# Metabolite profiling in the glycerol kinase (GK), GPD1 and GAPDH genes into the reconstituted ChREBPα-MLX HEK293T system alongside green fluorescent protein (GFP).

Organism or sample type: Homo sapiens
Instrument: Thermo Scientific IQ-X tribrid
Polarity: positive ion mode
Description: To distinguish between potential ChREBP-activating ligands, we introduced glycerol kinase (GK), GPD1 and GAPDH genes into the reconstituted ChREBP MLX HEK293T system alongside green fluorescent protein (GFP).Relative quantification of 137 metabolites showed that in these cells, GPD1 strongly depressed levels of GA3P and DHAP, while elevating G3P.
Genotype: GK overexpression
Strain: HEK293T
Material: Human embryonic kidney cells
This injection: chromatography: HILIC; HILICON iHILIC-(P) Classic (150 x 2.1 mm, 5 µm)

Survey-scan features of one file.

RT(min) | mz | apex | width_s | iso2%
5.18 | 145.050 | 1.4e6 | 8 | -
5.18 | 85.029 | 1.1e6 | 6 | -
5.18 | 205.121 | 9.8e5 | 8 | -
5.18 | 407.240 | 8.1e5 | 6 | -
5.21 | 186.113 | 1.1e6 | 8 | -
5.21 | 204.114 | 1.1e6 | 11 | -
5.21 | 86.098 | 7.4e5 | 12 | -
5.26 | 132.097 | 8.8e5 | 9 | -
5.28 | 132.102 | 1.2e8 | 9 | -
5.28 | 86.097 | 4.5e7 | 9 | -
5.28 | 133.105 | 8.9e6 | 12 | 1
5.28 | 87.100 | 2.9e6 | 11 | -
5.31 | 132.105 | 2.6e6 | 6 | 23
5.31 | 132.109 | 1.1e6 | 6 | -
5.31 | 132.096 | 8.8e5 | 9 | -
5.38 | 212.095 | 1.1e7 | 49 | 4
5.38 | 204.087 | 7.2e5 | 28 | -
5.41 | 150.059 | 6.7e7 | 12 | 5
5.41 | 228.100 | 1.4e7 | 21 | 1
5.41 | 133.032 | 1.2e7 | 11 | 5
5.41 | 104.053 | 7.0e6 | 11 | 4
5.41 | 148.043 | 1.3e6 | 11 | 15
5.41 | 171.113 | 1.1e6 | 46 | -
5.41 | 102.055 | 7.9e5 | 20 | -
5.43 | 217.119 | 1.0e6 | 12 | -
5.46 | 189.087 | 6.7e6 | 11 | 1
5.46 | 172.061 | 1.6e6 | 11 | -
5.46 | 213.124 | 1.4e6 | 21 | -
5.46 | 187.108 | 1.4e6 | 12 | -
5.49 | 177.070 | 1.9e6 | 9 | 5
5.51 | 248.150 | 7.9e6 | 9 | 1
5.54 | 186.113 | 2.1e6 | 9 | -
5.56 | 138.055 | 1.2e6 | 15 | -
5.59 | 159.092 | 3.4e6 | 8 | -
5.59 | 112.051 | 2.6e6 | 9 | 2
5.59 | 244.093 | 1.9e6 | 9 | -
5.61 | 205.097 | 2.5e7 | 11 | 1
5.61 | 188.071 | 1.5e7 | 11 | -
5.61 | 130.050 | 2.9e6 | 17 | -
5.64 | 160.108 | 1.9e6 | 8 | 2
5.64 | 243.053 | 1.7e6 | 12 | 7
5.69 | 104.071 | 4.4e6 | 11 | -
5.69 | 170.118 | 8.8e5 | 9 | -
5.71 | 178.087 | 3.8e6 | 8 | -
5.71 | 280.140 | 1.8e6 | 12 | 1
5.74 | 232.118 | 7.5e5 | 19 | -
5.79 | 157.061 | 5.7e6 | 9 | 1
5.79 | 713.068 | 1.2e6 | 31 | -
5.79 | 711.071 | 1.0e6 | 32 | -
5.82 | 150.059 | 1.4e6 | 11 | -
5.82 | 258.109 | 9.6e5 | 8 | -
5.85 | 148.097 | 2.0e6 | 11 | -
5.85 | 99.044 | 9.4e5 | 8 | -
5.85 | 117.055 | 8.3e5 | 9 | -
5.87 | 194.048 | 1.1e7 | 11 | 4
5.87 | 135.065 | 1.1e6 | 8 | -
5.87 | 176.038 | 9.3e5 | 11 | -
5.87 | 146.027 | 8.8e5 | 11 | 3
5.87 | 153.076 | 8.5e5 | 8 | -
5.90 | 72.081 | 5.0e6 | 5 | -
5.90 | 166.073 | 3.0e6 | 11 | -
5.92 | 72.081 | 8.2e6 | 6 | -
5.97 | 130.086 | 1.9e6 | 8 | -
6.00 | 118.086 | 8.8e7 | 9 | 1
6.00 | 72.081 | 2.2e7 | 9 | -
6.00 | 119.090 | 5.2e6 | 9 | -
6.00 | 204.123 | 2.9e6 | 6 | -
6.00 | 239.106 | 2.8e6 | 6 | -
6.00 | 240.110 | 1.2e6 | 9 | -
6.08 | 278.065 | 1.0e6 | 6 | -
6.08 | 327.159 | 9.0e5 | 6 | -
6.08 | 160.097 | 8.0e5 | 6 | -
6.08 | 203.139 | 7.4e5 | 6 | -
6.15 | 116.071 | 1.2e9 | 6 | -
6.15 | 70.065 | 7.0e7 | 10 | -
6.15 | 368.167 | 6.3e6 | 9 | 10
6.15 | 117.068 | 4.5e6 | 9 | -
6.15 | 194.048 | 2.3e6 | 6 | -
6.15 | 98.071 | 2.3e6 | 10 | -
6.15 | 114.066 | 1.9e6 | 10 | -
6.15 | 124.087 | 1.8e6 | 18 | -
6.15 | 144.982 | 1.3e6 | 43 | -
6.15 | 86.096 | 1.2e6 | 15 | -
6.15 | 127.050 | 1.0e6 | 12 | -
6.15 | 231.134 | 1.0e6 | 10 | -
6.15 | 128.071 | 9.9e5 | 13 | -
6.15 | 120.081 | 9.1e5 | 6 | -
6.15 | 138.053 | 8.8e5 | 9 | -
6.15 | 131.082 | 8.7e5 | 7 | -
6.15 | 130.086 | 8.6e5 | 7 | -
6.15 | 250.051 | 7.8e5 | 15 | -
6.15 | 115.742 | 6.7e5 | 9 | -
6.17 | 116.071 | 9.6e8 | 10 | 1
6.17 | 70.065 | 5.9e7 | 9 | -
6.17 | 322.055 | 9.9e5 | 6 | -
6.20 | 157.097 | 3.1e6 | 9 | -
6.20 | 117.077 | 8.2e5 | 10 | -
6.24 | 156.102 | 1.7e6 | 7 | 21
6.24 | 304.133 | 7.8e5 | 6 | -
6.27 | 170.093 | 7.4e6 | 9 | -
6.27 | 277.086 | 4.7e6 | 7 | 5
6.27 | 219.027 | 8.0e5 | 7 | -
6.29 | 116.071 | 6.7e7 | 7 | -
6.29 | 180.087 | 3.2e6 | 7 | -
6.29 | 85.028 | 1.4e6 | 7 | -
6.29 | 173.092 | 1.2e6 | 10 | -
6.29 | 145.050 | 1.2e6 | 6 | -
6.29 | 127.039 | 1.2e6 | 7 | -
6.29 | 198.098 | 1.0e6 | 6 | -
6.34 | 224.059 | 1.1e6 | 8 | 4
6.37 | 148.097 | 1.0e6 | 6 | -
6.37 | 278.124 | 7.5e5 | 8 | -
6.39 | 709.073 | 1.1e6 | 20 | -
6.42 | 713.068 | 2.6e6 | 20 | 75
6.42 | 711.071 | 2.1e6 | 20 | -
6.42 | 132.102 | 2.0e6 | 27 | -
6.42 | 717.062 | 1.1e6 | 20 | -
6.42 | 159.077 | 1.0e6 | 30 | -
6.42 | 179.041 | 6.9e5 | 20 | -
6.50 | 362.102 | 1.9e6 | 6 | -
6.50 | 279.047 | 1.0e6 | 8 | -
6.50 | 289.049 | 9.5e5 | 6 | -
6.50 | 192.087 | 7.0e5 | 6 | -
6.50 | 344.135 | 6.9e5 | 8 | -
6.52 | 182.081 | 1.2e8 | 6 | -
6.52 | 165.055 | 1.6e7 | 6 | 4
6.52 | 170.093 | 1.4e7 | 6 | -
6.52 | 136.076 | 1.0e7 | 6 | -
6.52 | 247.058 | 8.1e6 | 6 | -
6.52 | 189.124 | 4.9e6 | 6 | -
6.52 | 428.132 | 2.2e6 | 6 | -
6.52 | 123.044 | 1.3e6 | 6 | -
6.52 | 174.033 | 1.3e6 | 6 | -
6.52 | 198.089 | 1.2e6 | 6 | -
6.52 | 380.113 | 1.1e6 | 6 | -
6.52 | 114.055 | 1.1e6 | 4 | -
6.52 | 147.044 | 9.8e5 | 4 | -
6.52 | 146.081 | 9.1e5 | 7 | -
6.52 | 103.039 | 9.0e5 | 7 | -
6.52 | 163.110 | 8.4e5 | 10 | -
6.52 | 204.123 | 7.5e5 | 9 | -
6.52 | 304.097 | 6.7e5 | 6 | -
6.57 | 162.112 | 2.4e8 | 10 | 1
6.60 | 213.098 | 1.0e6 | 6 | -
6.60 | 205.068 | 7.0e5 | 6 | -
6.62 | 166.053 | 2.0e6 | 7 | -
6.62 | 133.061 | 8.3e5 | 7 | -
6.65 | 282.119 | 8.5e6 | 9 | 2
6.65 | 178.071 | 3.1e6 | 6 | -
6.65 | 252.108 | 2.1e6 | 6 | -
6.65 | 147.022 | 1.7e6 | 7 | -
6.65 | 263.070 | 1.4e6 | 7 | -
6.67 | 262.129 | 1.6e6 | 7 | -
6.70 | 146.118 | 2.3e8 | 6 | -
6.70 | 160.133 | 7.5e7 | 6 | 1
6.70 | 349.118 | 3.2e7 | 6 | 4
6.70 | 144.102 | 1.3e7 | 6 | 13
6.70 | 310.114 | 7.2e6 | 6 | -
6.70 | 104.071 | 5.0e6 | 11 | -
6.70 | 274.092 | 3.4e6 | 8 | -
6.70 | 292.103 | 2.8e6 | 6 | -
6.70 | 348.070 | 1.6e6 | 8 | 3
6.70 | 87.044 | 1.6e6 | 6 | -
6.70 | 304.097 | 1.6e6 | 8 | -
6.70 | 322.107 | 1.5e6 | 6 | -
6.70 | 98.071 | 9.9e5 | 6 | -
6.70 | 70.065 | 8.5e5 | 20 | -
6.70 | 124.087 | 7.7e5 | 20 | -
6.70 | 264.101 | 6.9e5 | 12 | -
6.72 | 129.066 | 3.4e6 | 9 | -
6.77 | 118.123 | 2.0e6 | 11 | -
6.77 | 148.097 | 1.4e6 | 8 | -
6.77 | 171.113 | 1.1e6 | 17 | -
6.77 | 132.102 | 9.6e5 | 31 | -
6.80 | 118.086 | 2.6e7 | 8 | -
6.80 | 175.108 | 7.1e6 | 8 | 1
6.80 | 100.076 | 2.3e6 | 6 | -
6.80 | 119.090 | 1.5e6 | 8 | -
6.80 | 87.044 | 1.4e6 | 8 | -
6.80 | 102.128 | 9.3e5 | 21 | -
6.80 | 132.066 | 7.0e5 | 8 | -
6.82 | 176.092 | 4.0e6 | 6 | -
6.82 | 156.102 | 1.2e6 | 8 | -
6.82 | 295.096 | 1.0e6 | 11 | 4
6.82 | 151.054 | 8.9e5 | 8 | -
6.85 | 229.119 | 1.6e6 | 11 | -
6.85 | 122.081 | 8.2e5 | 8 | -
6.88 | 228.100 | 1.5e7 | 12 | 1
6.88 | 117.066 | 7.7e6 | 8 | -
6.88 | 189.087 | 5.5e6 | 8 | -
6.88 | 284.080 | 4.0e6 | 11 | 4
6.88 | 90.055 | 2.4e6 | 8 | -
6.88 | 266.124 | 8.6e5 | 8 | -
6.90 | 204.098 | 8.9e5 | 9 | -
6.93 | 126.022 | 5.1e7 | 11 | 5
6.93 | 251.037 | 1.4e7 | 8 | 9
6.93 | 501.067 | 3.1e6 | 8 | 18
6.93 | 626.081 | 2.0e6 | 6 | 23
6.93 | 376.052 | 1.4e6 | 8 | 12
6.93 | 127.025 | 1.1e6 | 9 | -
